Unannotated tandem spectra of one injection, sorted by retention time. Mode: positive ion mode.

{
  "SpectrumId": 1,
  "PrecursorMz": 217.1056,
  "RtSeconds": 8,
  "ms2": [[51.024, 9], [54.988, 9], [55.060, 9], [74.936, 57], [98.976, 206], [111.043, 13], [129.070, 21], [155.070, 138], [156.931, 8], [157.016, 41], [157.029, 47], [158.999, 31], [173.080, 43], [198.975, 17], [217.105, 999]]
}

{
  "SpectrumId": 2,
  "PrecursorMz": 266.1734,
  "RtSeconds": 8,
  "ms2": [[59.049, 29], [87.043, 15], [101.059, 12], [102.126, 8], [107.966, 24], [115.078, 22], [128.955, 9], [137.059, 14], [149.023, 259], [150.025, 367], [165.003, 111], [183.019, 17], [191.070, 23], [199.025, 23], [206.090, 45], [249.166, 22], [249.182, 22], [266.172, 999]]
}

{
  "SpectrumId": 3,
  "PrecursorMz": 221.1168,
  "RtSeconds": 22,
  "ms2": [[55.056, 76], [77.038, 145], [77.047, 134], [79.053, 91], [80.946, 999], [81.071, 31], [99.078, 102], [104.991, 139], [105.032, 777], [105.072, 70], [112.894, 90], [114.890, 36], [130.063, 116], [131.081, 156], [138.901, 40], [138.935, 905], [149.018, 371], [161.058, 86], [161.094, 389], [163.070, 130], [175.106, 338], [178.131, 91], [193.153, 95], [203.063, 284]]
}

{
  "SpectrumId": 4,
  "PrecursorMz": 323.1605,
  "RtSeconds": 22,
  "ms2": [[57.070, 29], [96.920, 67], [98.919, 141], [100.919, 20], [112.895, 843], [114.893, 999], [116.891, 115], [140.936, 12], [166.955, 76], [172.848, 26], [186.829, 181], [188.824, 165], [190.822, 54], [239.100, 23], [240.878, 299], [241.004, 114], [244.786, 46], [246.783, 276], [248.781, 415], [262.756, 47], [262.924, 142], [262.980, 103], [264.752, 151]]
}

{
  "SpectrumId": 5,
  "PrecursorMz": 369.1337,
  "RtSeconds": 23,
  "ms2": [[96.920, 21], [104.991, 61], [112.895, 999], [114.892, 732], [116.890, 50], [120.965, 50], [122.924, 14], [122.965, 161], [136.939, 74], [138.936, 17], [149.024, 16], [186.996, 100], [188.824, 31], [188.998, 18], [202.969, 75], [204.967, 593], [205.023, 93], [205.047, 107], [210.871, 14], [218.944, 26], [252.857, 125], [268.832, 112], [268.998, 123], [270.828, 919], [284.973, 116], [285.970, 19], [286.768, 16], [286.802, 43], [286.971, 974], [287.020, 134], [287.090, 11], [292.875, 58], [292.887, 11], [294.877, 113], [300.955, 17], [369.131, 259]]
}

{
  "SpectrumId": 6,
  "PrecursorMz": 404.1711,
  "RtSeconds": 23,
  "ms2": [[105.034, 102], [109.917, 52], [112.895, 848], [114.892, 999], [116.890, 121], [136.941, 44], [138.935, 103], [139.944, 44], [140.937, 74], [149.022, 272], [221.115, 317], [221.944, 56], [244.782, 58], [246.784, 59], [248.782, 213], [263.931, 61], [264.752, 61], [265.104, 588], [268.831, 262], [268.849, 61], [270.829, 949], [270.853, 41], [272.827, 463], [286.772, 134], [288.775, 169], [303.952, 65], [306.086, 54], [306.740, 109], [321.924, 45], [322.099, 89], [322.711, 223], [344.083, 46], [369.128, 179], [369.146, 84], [387.141, 358], [404.177, 187]]
}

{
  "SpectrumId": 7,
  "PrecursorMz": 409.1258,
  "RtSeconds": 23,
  "ms2": [[98.918, 16], [112.895, 945], [114.892, 755], [136.940, 231], [138.937, 66], [186.995, 28], [210.870, 92], [212.868, 245], [221.115, 21], [234.917, 86], [236.915, 35], [244.782, 18], [244.952, 58], [252.856, 53], [268.830, 360], [268.996, 46], [276.900, 134], [287.183, 23], [292.872, 98], [302.742, 16], [308.848, 140], [309.857, 16], [310.847, 999], [311.850, 20], [326.797, 17], [327.040, 39], [409.127, 202]]
}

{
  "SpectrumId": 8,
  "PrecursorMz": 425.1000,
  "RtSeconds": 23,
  "ms2": [[96.923, 146], [104.994, 10], [112.895, 999], [112.918, 14], [114.892, 159], [120.966, 108], [136.938, 55], [162.893, 13], [186.826, 21], [186.996, 12], [202.968, 107], [244.793, 37], [244.968, 21], [252.854, 35], [260.101, 22], [260.762, 22], [260.926, 593], [261.024, 11], [268.831, 845], [269.003, 33], [269.013, 17], [276.902, 75], [284.807, 74], [284.971, 212], [290.906, 61], [292.876, 506], [327.043, 109], [342.762, 43], [343.034, 57], [425.102, 168]]
}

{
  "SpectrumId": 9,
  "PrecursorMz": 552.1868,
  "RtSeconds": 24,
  "ms2": [[109.917, 268], [112.896, 999], [114.892, 936], [116.886, 277], [116.904, 98], [136.940, 690], [138.939, 444], [176.878, 120], [218.941, 391], [218.950, 134], [234.917, 323], [268.834, 99], [270.828, 481], [272.826, 323], [274.832, 349], [276.895, 100], [284.798, 152], [289.893, 103], [290.906, 308], [292.875, 758], [294.873, 621], [296.870, 663], [300.944, 620], [320.713, 324], [322.710, 584], [366.802, 346], [450.808, 128], [453.807, 321], [454.137, 128], [454.180, 257], [454.794, 193], [454.819, 193], [454.920, 257], [470.573, 196], [490.826, 233], [546.794, 211]]
}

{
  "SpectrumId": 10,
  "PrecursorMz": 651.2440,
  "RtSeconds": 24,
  "ms2": [[112.896, 443], [114.895, 587], [136.940, 806], [218.940, 843], [234.917, 871], [268.826, 151], [270.824, 253], [275.002, 153], [288.799, 235], [290.903, 393], [291.047, 210], [292.872, 638], [292.890, 236], [294.870, 915], [300.941, 665], [307.035, 161], [307.068, 323], [308.847, 216], [310.857, 270], [316.924, 777], [332.895, 272], [344.989, 228], [405.130, 185], [455.143, 262], [470.883, 999], [470.989, 266], [471.109, 400], [486.855, 339], [487.140, 339], [492.811, 273], [552.779, 217], [552.893, 217], [568.758, 220], [569.075, 220], [633.246, 155]]
}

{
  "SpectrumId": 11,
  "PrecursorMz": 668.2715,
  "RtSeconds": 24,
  "ms2": [[112.895, 166], [114.894, 23], [136.940, 177], [210.872, 63], [218.943, 110], [234.916, 161], [236.916, 22], [268.833, 29], [276.900, 42], [292.875, 999], [294.876, 40], [296.874, 24], [300.952, 35], [308.850, 230], [316.920, 251], [318.918, 30], [332.894, 115], [334.892, 19], [374.878, 32], [390.853, 112], [398.924, 43], [406.828, 27], [414.898, 54], [416.704, 21], [416.880, 26], [472.856, 643], [488.827, 300], [496.898, 57], [504.804, 28], [512.869, 24], [570.757, 35], [570.831, 829], [586.807, 97], [608.311, 21], [633.232, 40], [651.245, 39]]
}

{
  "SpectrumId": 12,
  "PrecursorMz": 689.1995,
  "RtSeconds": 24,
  "ms2": [[112.895, 133], [114.891, 85], [136.940, 193], [218.944, 71], [234.917, 191], [236.917, 74], [278.899, 174], [292.874, 221], [294.875, 170], [296.868, 203], [300.947, 84], [308.846, 95], [310.842, 106], [316.919, 121], [319.922, 57], [332.893, 142], [332.906, 103], [414.899, 114], [426.761, 83], [442.902, 68], [490.834, 133], [491.833, 107], [492.822, 139], [493.009, 71], [508.763, 72], [509.007, 109], [524.911, 74], [525.060, 55], [580.720, 77], [588.805, 97], [590.806, 98], [591.102, 156], [591.191, 137], [591.244, 59], [607.151, 79], [689.199, 999]]
}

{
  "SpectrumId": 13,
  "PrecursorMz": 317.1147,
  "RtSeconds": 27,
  "ms2": [[136.940, 999], [218.943, 406], [234.917, 177], [317.114, 154]]
}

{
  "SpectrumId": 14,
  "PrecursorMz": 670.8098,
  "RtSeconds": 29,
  "ms2": [[136.938, 169], [176.874, 447], [178.873, 91], [218.945, 84], [234.915, 212], [292.874, 127], [294.873, 342], [294.928, 151], [310.848, 417], [316.836, 152], [316.918, 273], [332.896, 93], [332.927, 93], [340.878, 84], [376.929, 346], [392.876, 271], [392.903, 999], [416.865, 209], [425.132, 106], [425.155, 117], [474.766, 174], [474.857, 322], [474.923, 99], [486.837, 264], [489.089, 126], [490.886, 151], [491.084, 214], [512.784, 232], [529.132, 105], [566.661, 108], [570.829, 82], [572.826, 403], [572.880, 449], [572.901, 123], [610.770, 337], [611.126, 169]]
}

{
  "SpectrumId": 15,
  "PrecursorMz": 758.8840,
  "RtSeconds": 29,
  "ms2": [[112.903, 124], [136.941, 205], [136.977, 23], [176.874, 116], [176.883, 26], [202.967, 55], [218.942, 280], [234.918, 204], [292.865, 67], [300.943, 284], [308.850, 103], [310.842, 137], [316.918, 270], [324.910, 105], [340.874, 108], [372.164, 56], [398.923, 233], [425.137, 722], [465.097, 42], [480.853, 85], [480.922, 427], [496.812, 43], [496.912, 260], [562.761, 138], [562.832, 277], [562.926, 369], [578.821, 140], [578.903, 251], [594.936, 95], [698.681, 206], [758.881, 999]]
}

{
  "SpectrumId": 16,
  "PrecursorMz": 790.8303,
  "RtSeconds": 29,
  "ms2": [[136.940, 73], [176.873, 111], [234.915, 94], [316.915, 127], [332.891, 106], [340.880, 74], [349.072, 67], [387.180, 70], [388.189, 35], [404.216, 18], [414.215, 772], [414.895, 18], [415.217, 999], [416.213, 599], [416.253, 18], [425.138, 83], [496.812, 90], [512.867, 162], [513.087, 20], [567.071, 85], [594.794, 33], [594.883, 185], [605.537, 66], [610.851, 66], [670.686, 46], [692.710, 47], [692.772, 138], [692.833, 94], [692.870, 94], [730.761, 48], [790.838, 326]]
}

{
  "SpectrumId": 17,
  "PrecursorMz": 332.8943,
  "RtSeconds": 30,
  "ms2": [[114.890, 10], [136.940, 999], [160.901, 12], [176.874, 106], [234.916, 698], [235.049, 31], [259.118, 14], [332.892, 105]]
}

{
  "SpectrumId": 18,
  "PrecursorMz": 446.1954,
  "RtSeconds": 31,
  "ms2": [[59.063, 486], [59.091, 13], [60.067, 105], [60.086, 41], [71.062, 35], [105.071, 37], [121.061, 15], [194.117, 14], [225.122, 14], [267.124, 50], [275.179, 51], [291.123, 16], [345.137, 34], [363.954, 12], [387.175, 55], [402.227, 31], [411.240, 31], [411.270, 44], [411.296, 25], [428.210, 25], [429.204, 79], [429.245, 13], [446.195, 999]]
}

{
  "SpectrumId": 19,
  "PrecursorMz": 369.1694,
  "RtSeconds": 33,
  "ms2": [[79.057, 25], [105.070, 439], [111.044, 7], [112.895, 77], [114.894, 30], [119.049, 57], [136.938, 33], [144.927, 8], [149.021, 38], [176.874, 28], [249.116, 88], [263.099, 11], [263.235, 11], [287.162, 24], [291.233, 24], [295.161, 36], [311.184, 12], [333.243, 38], [351.272, 26], [352.240, 13], [369.168, 999]]
}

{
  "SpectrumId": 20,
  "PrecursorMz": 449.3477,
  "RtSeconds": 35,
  "ms2": [[74.098, 225], [376.258, 106], [398.242, 14], [449.347, 999]]
}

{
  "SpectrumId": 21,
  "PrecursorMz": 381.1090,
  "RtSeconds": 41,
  "ms2": [[187.114, 7], [240.232, 13], [260.955, 22], [280.182, 7], [321.101, 7], [321.260, 7], [323.243, 13], [349.244, 5], [363.246, 10], [364.277, 10], [381.109, 999]]
}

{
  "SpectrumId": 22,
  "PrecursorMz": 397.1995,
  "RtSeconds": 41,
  "ms2": [[69.038, 8], [119.085, 688], [133.069, 37], [135.081, 18], [169.092, 40], [176.876, 63], [199.106, 17], [203.104, 15], [221.116, 15], [223.143, 8], [267.127, 17], [279.205, 26], [293.185, 18], [294.894, 9], [295.203, 35], [296.160, 35], [296.202, 9], [301.145, 18], [306.190, 27], [314.930, 36], [315.189, 124], [323.229, 28], [336.907, 9], [337.101, 75], [337.243, 47], [341.212, 19], [343.248, 38], [361.197, 39], [361.271, 10], [379.264, 60], [379.290, 40], [380.270, 685], [380.301, 30], [397.200, 999]]
}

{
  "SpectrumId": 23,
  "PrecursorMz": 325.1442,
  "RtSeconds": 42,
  "ms2": [[53.041, 6], [77.041, 58], [79.056, 15], [81.071, 23], [105.036, 330], [128.956, 49], [149.024, 21], [160.903, 91], [163.077, 51], [175.117, 30], [175.130, 15], [191.106, 16], [191.148, 8], [209.116, 8], [213.190, 38], [223.131, 34], [251.159, 18], [251.197, 36], [255.175, 9], [265.177, 37], [265.210, 9], [275.162, 43], [280.161, 10], [280.182, 29], [281.180, 62], [293.181, 29], [293.212, 10], [295.199, 54], [307.197, 75], [307.266, 100], [308.253, 86], [325.143, 999]]
}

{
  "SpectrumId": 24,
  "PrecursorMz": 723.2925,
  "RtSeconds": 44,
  "ms2": [[337.104, 999], [337.197, 18], [337.239, 14], [409.174, 219], [723.288, 362]]
}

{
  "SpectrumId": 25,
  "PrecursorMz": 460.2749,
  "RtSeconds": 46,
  "ms2": [[74.098, 235], [88.113, 7], [107.086, 8], [119.086, 164], [129.056, 6], [135.081, 47], [147.066, 7], [175.017, 5], [281.138, 31], [302.143, 9], [331.132, 17], [348.287, 6], [353.233, 6], [363.312, 25], [380.337, 9], [387.191, 22], [397.197, 6], [415.211, 222], [425.240, 8], [425.321, 12], [443.201, 8], [443.301, 7], [460.279, 999]]
}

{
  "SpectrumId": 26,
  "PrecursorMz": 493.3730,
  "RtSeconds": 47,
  "ms2": [[58.068, 11], [102.128, 299], [140.143, 9], [165.034, 8], [175.015, 27], [275.067, 18], [290.184, 7], [300.278, 103], [300.777, 20], [307.107, 7], [308.197, 32], [321.026, 12], [331.131, 101], [363.170, 10], [364.175, 15], [373.306, 7], [374.244, 199], [377.095, 26], [387.192, 49], [392.254, 67], [395.101, 87], [409.177, 14], [410.177, 8], [411.182, 34], [419.231, 8], [420.233, 9], [433.154, 71], [451.164, 250], [452.875, 12], [460.410, 29], [461.412, 8], [476.307, 60], [486.428, 22], [487.443, 9], [491.796, 9], [493.374, 999]]
}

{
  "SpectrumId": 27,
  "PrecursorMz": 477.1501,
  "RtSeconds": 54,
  "ms2": [[60.083, 8], [102.128, 106], [199.134, 6], [328.064, 10], [340.068, 104], [376.267, 17], [477.154, 999]]
}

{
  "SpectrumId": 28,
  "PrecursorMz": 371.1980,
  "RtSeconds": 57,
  "ms2": [[57.072, 26], [57.082, 11], [59.062, 115], [59.070, 18], [71.087, 16], [88.114, 25], [95.084, 19], [101.062, 51], [111.045, 15], [112.893, 16], [129.055, 190], [147.065, 67], [175.014, 373], [208.874, 14], [231.077, 71], [241.058, 23], [241.182, 46], [259.072, 152], [259.185, 35], [268.263, 598], [289.184, 17], [314.133, 9], [315.135, 642], [339.210, 36], [353.281, 9], [371.198, 999]]
}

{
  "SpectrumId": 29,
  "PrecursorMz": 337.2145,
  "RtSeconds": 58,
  "ms2": [[59.063, 22], [207.136, 24], [215.161, 15], [216.949, 41], [221.115, 20], [291.271, 11], [305.203, 6], [319.189, 27], [319.233, 12], [337.212, 999]]
}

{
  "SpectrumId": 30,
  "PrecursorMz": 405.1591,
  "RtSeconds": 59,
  "ms2": [[83.047, 11], [105.070, 13], [119.027, 27], [121.063, 14], [133.100, 29], [147.117, 30], [175.016, 179], [176.018, 63], [261.106, 40], [275.070, 10], [276.074, 51], [293.035, 220], [293.057, 32], [318.941, 44], [323.206, 33], [331.131, 190], [332.132, 240], [345.238, 23], [349.098, 999], [360.989, 12], [369.241, 12], [370.181, 24], [388.199, 639], [405.161, 640]]
}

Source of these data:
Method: QTOF positive mode
Run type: pooled QC
Project: Metabolomics Workbench ST000685 - GNPS - Lipidomics analysis for human liver cell lines
Keywords: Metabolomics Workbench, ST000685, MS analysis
